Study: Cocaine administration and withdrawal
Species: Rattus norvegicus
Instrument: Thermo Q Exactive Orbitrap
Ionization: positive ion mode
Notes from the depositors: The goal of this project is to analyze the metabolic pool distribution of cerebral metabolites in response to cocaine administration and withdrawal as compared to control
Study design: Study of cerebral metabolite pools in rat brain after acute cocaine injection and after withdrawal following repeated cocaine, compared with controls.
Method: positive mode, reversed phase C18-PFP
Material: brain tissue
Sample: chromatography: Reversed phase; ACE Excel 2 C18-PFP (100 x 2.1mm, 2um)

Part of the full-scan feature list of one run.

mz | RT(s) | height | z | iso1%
873.7 | 177 | 4.6e4 | - | -
275.3 | 177 | 4.2e4 | - | -
894.8 | 177 | 4.2e4 | - | -
989.2 | 177 | 3.9e4 | - | -
413.5 | 177 | 3.8e4 | - | -
703.9 | 178 | 1.2e5 | - | -
820.0 | 178 | 1.1e5 | - | -
862.0 | 178 | 1.1e5 | - | -
864.3 | 178 | 7.8e4 | - | -
705.6 | 178 | 7.1e4 | - | -
469.2 | 178 | 6.7e4 | - | -
951.6 | 178 | 6.5e4 | 1 | 85
874.8 | 178 | 5.6e4 | - | -
987.6 | 178 | 5.6e4 | - | -
890.1 | 178 | 5.4e4 | - | -
881.0 | 178 | 5.0e4 | - | -
690.2 | 178 | 4.5e4 | - | -
671.6 | 178 | 4.5e4 | - | -
603.2 | 178 | 4.3e4 | - | -
745.8 | 178 | 4.2e4 | - | -
971.4 | 178 | 3.9e4 | - | -
887.6 | 178 | 3.9e4 | - | -
635.8 | 178 | 3.7e4 | - | -
948.5 | 178 | 3.3e4 | - | -
784.9 | 178 | 3.3e4 | - | -
839.3 | 178 | 3.3e4 | - | -
687.0 | 178 | 8.1e4 | 1 | 54
714.5 | 178 | 6.9e4 | - | -
879.5 | 178 | 6.9e4 | - | -
597.0 | 178 | 6.4e4 | - | -
674.0 | 178 | 6.4e4 | - | -
706.9 | 178 | 5.9e4 | - | -
938.3 | 178 | 5.7e4 | - | -
663.4 | 178 | 5.6e4 | - | -
934.1 | 178 | 4.9e4 | 1 | 78
864.9 | 178 | 4.8e4 | - | -
307.4 | 178 | 4.6e4 | - | -
942.5 | 178 | 4.5e4 | - | -
437.4 | 178 | 4.3e4 | - | -
862.5 | 178 | 4.1e4 | - | -
